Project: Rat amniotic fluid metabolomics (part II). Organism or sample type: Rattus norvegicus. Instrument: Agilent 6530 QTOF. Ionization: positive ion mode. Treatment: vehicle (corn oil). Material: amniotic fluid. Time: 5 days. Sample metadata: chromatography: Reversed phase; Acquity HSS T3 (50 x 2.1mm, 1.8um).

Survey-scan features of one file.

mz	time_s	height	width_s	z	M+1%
142.033	1249	2.7e3	10	-	-
142.977	1249	3.5e3	3	-	-
156.989	1250	3.1e3	49	-	-
269.210	1250	2.6e3	22	-	-
490.296	1250	2.1e3	4	-	-
579.294	1250	1.2e4	4	1	40
363.112	1250	7.1e3	4	1	26
261.044	1250	2.2e3	7	-	-
149.023	1251	1.3e4	5	-	-
179.571	1251	7.5e3	4	2	21
200.083	1251	6.6e3	5	2	17
317.119	1251	2.3e3	4	-	-
261.048	1251	2.2e3	5	-	-
324.221	1251	3.2e3	5	-	-
110.009	1253	7.6e3	810	-	-
325.231	1253	2.3e3	8	-	-
423.250	1254	2.6e3	4	-	-
151.036	1254	2.4e3	63	-	-
142.976	1255	3.8e3	7	-	-
142.029	1255	2.6e3	4	-	-
683.319	1257	7.2e3	4	1	43
302.305	1258	3.9e3	4	1	23
311.219	1258	2.3e3	4	-	-
140.962	1259	2.7e3	4	-	-
140.994	1260	7.4e3	66	-	-
378.240	1260	2.2e3	12	-	-
142.979	1260	3.7e3	7	-	-
295.173	1261	8.8e3	4	-	-
140.992	1262	6.3e3	4	-	-
424.345	1262	2.5e3	5	-	-
355.243	1262	2.5e3	15	-	-
343.332	1264	2.7e3	3	-	-
266.144	1265	2.9e3	4	-	-
448.342	1266	4.5e3	4	1	36
389.195	1266	5.3e3	5	-	-
505.273	1266	3.2e3	4	1	31
253.214	1268	3.1e3	7	-	-
175.604	1268	2.3e3	5	-	-
142.978	1269	3.4e3	6	-	-
142.031	1269	2.4e3	11	-	-
115.958	1271	5.4e3	124	-	-
140.961	1271	3.5e3	9	-	-
355.232	1271	3.7e3	3	-	-
265.181	1271	2.2e3	7	-	-
269.210	1272	1.1e4	4	1	17
339.249	1272	4.0e3	7	-	-
151.036	1272	2.2e3	8	-	-
286.311	1272	6.7e3	5	1	23
335.241	1272	2.3e3	4	-	-
402.358	1273	6.1e3	3	1	27
241.216	1273	3.7e3	4	-	-
583.255	1273	1.4e4	4	1	35
613.266	1273	7.5e3	4	1	39
581.239	1274	2.4e3	3	1	39
88.953	1274	4.0e3	292	-	-
393.309	1275	4.6e3	4	1	25
371.327	1275	4.3e3	5	-	-
353.244	1275	2.6e3	4	-	-
739.347	1275	2.8e3	6	1	46
372.348	1276	1.3e4	4	1	30
335.236	1276	2.3e3	4	-	-
151.038	1276	2.1e3	4	-	-
140.962	1277	3.5e3	4	-	-
185.995	1277	2.4e3	11	-	-
142.982	1277	4.3e3	15	-	-
309.235	1277	2.7e3	6	-	-
143.031	1277	2.5e3	19	-	-
188.977	1279	2.1e3	28	-	-
490.291	1279	9.3e3	4	1	25
400.342	1279	7.9e3	4	1	28
151.036	1281	2.5e3	10	-	-
129.026	1281	2.4e3	5	-	-
255.231	1282	5.9e3	4	1	18
142.030	1282	2.7e3	10	-	-
247.227	1282	6.2e3	4	1	15
311.193	1282	5.3e3	4	1	20
249.183	1282	2.9e3	10	-	-
331.181	1282	2.8e3	5	-	-
143.091	1282	2.4e3	5	-	-
265.631	1283	3.6e3	4	-	-
369.246	1283	2.8e3	11	-	-
140.069	1283	2.2e3	30	-	-
492.309	1283	3.5e3	8	-	-
263.199	1283	3.0e3	13	-	-
351.241	1283	2.2e3	5	-	-
129.980	1284	1.0e4	586	-	-
230.592	1284	2.2e3	4	-	-
233.191	1284	2.1e3	5	-	-
219.175	1284	2.4e3	3	-	-
279.218	1284	2.2e3	9	-	-
382.442	1285	3.4e3	3	-	-
129.031	1285	2.1e3	3	-	-
214.918	1285	4.2e3	116	-	-
157.575	1285	2.8e3	3	-	-
271.130	1285	2.7e3	4	-	-
330.158	1285	2.1e3	6	-	-
399.251	1286	4.7e3	3	1	25
299.140	1286	3.7e3	8	-	-
360.361	1286	2.6e3	6	1	35
337.108	1286	2.6e3	11	-	-
319.225	1286	6.0e3	33	1	32
143.029	1286	2.9e3	21	-	-
156.986	1286	2.5e3	4	-	-
329.156	1286	2.2e3	7	-	-
116.986	1287	1.3e4	245	-	-
295.219	1287	8.3e3	6	-	-
185.991	1287	2.4e3	8	-	-
398.363	1288	5.0e3	7	-	-
152.947	1288	2.8e3	71	-	-
317.207	1288	4.0e3	7	-	-
339.239	1288	2.2e3	4	-	-
568.324	1288	2.1e3	9	1	34
343.224	1288	4.7e3	8	-	-
293.209	1289	1.1e4	4	-	-
188.918	1289	3.1e3	60	-	-
151.036	1289	2.6e3	35	-	-
613.267	1290	1.0e4	5	1	51
581.240	1290	4.5e3	5	-	-
605.239	1290	3.0e3	5	-	-
349.233	1290	2.8e3	7	-	-
311.113	1290	2.8e3	3	-	-
342.125	1290	2.3e3	5	2	54
631.278	1290	4.4e3	5	1	39
667.275	1290	4.0e3	5	1	42
583.755	1290	3.6e3	5	1	23
659.272	1290	3.5e3	4	1	42
582.246	1290	2.8e3	6	-	-
592.320	1290	2.3e3	3	-	-
428.371	1290	2.3e3	5	-	-
158.012	1291	6.6e3	463	-	-
426.358	1291	6.4e3	4	-	-
129.028	1291	2.3e3	4	-	-
168.984	1291	4.4e3	80	-	-
335.242	1291	3.5e3	17	-	-
186.599	1291	2.2e3	3	-	-
413.196	1292	5.0e3	4	-	-
310.239	1292	4.0e3	4	-	-
185.111	1292	2.4e3	25	-	-
284.238	1293	8.3e3	4	1	24
368.352	1293	3.7e3	4	-	-
142.028	1293	2.7e3	5	-	-
85.964	1293	2.5e3	131	-	-
269.211	1293	2.9e3	12	-	-
306.098	1294	3.6e3	6	1	35
263.196	1294	3.3e3	11	1	26
552.262	1294	1.0e4	4	1	32
295.608	1294	9.4e3	4	2	31
487.282	1294	9.2e3	3	2	50
104.107	1294	8.8e3	4	-	-
283.133	1294	6.0e3	4	-	-
255.628	1294	3.8e3	4	-	-
548.252	1294	3.6e3	4	-	-
261.619	1294	2.7e3	4	2	32
506.265	1294	2.7e3	4	-	-
542.233	1294	2.4e3	4	1	40
282.137	1294	2.3e3	5	-	-
262.618	1295	5.1e3	4	2	38
558.279	1295	4.8e3	4	1	29
525.284	1295	4.2e3	4	1	38
284.126	1295	4.0e3	4	-	-
282.617	1295	2.6e3	3	-	-
281.628	1295	2.4e3	4	-	-
492.305	1295	1.1e4	4	1	28
263.616	1295	2.3e3	5	2	33
265.633	1296	7.2e3	4	-	-
514.292	1296	5.7e3	3	-	-
564.309	1296	3.5e3	4	1	39
518.325	1297	9.7e3	5	1	26
278.640	1297	9.6e3	4	-	-
542.324	1297	6.4e3	3	-	-
290.640	1297	5.8e3	2	2	38
540.308	1297	4.5e3	4	1	33
341.217	1297	2.1e3	5	-	-
295.222	1297	8.3e3	4	-	-
311.195	1297	3.5e3	4	-	-
423.254	1297	2.3e3	4	-	-
322.270	1298	6.9e3	2	-	-
277.213	1298	4.3e3	7	-	-
309.236	1298	3.6e3	6	-	-
86.960	1298	2.2e3	92	-	-
323.255	1298	6.4e3	17	-	-
335.245	1298	4.0e3	5	-	-
281.212	1299	7.4e3	2	-	-
367.233	1299	2.4e3	10	-	-
139.983	1299	2.4e3	14	-	-
355.246	1299	2.2e3	5	-	-
500.277	1299	2.1e3	4	-	-
351.248	1300	3.7e3	36	-	-
308.616	1300	2.8e3	9	-	-
373.235	1300	3.8e3	5	1	29
156.987	1300	3.2e3	28	-	-
275.629	1300	2.2e3	4	-	-
323.252	1301	6.8e3	2	-	-
142.987	1301	5.0e3	28	-	-
353.258	1301	2.7e3	14	-	-
322.270	1302	5.3e3	2	-	-
308.227	1302	2.2e3	4	-	-
204.115	1303	1.1e4	3	-	-
389.149	1303	9.1e3	3	1	24
168.031	1303	7.4e3	3	-	-
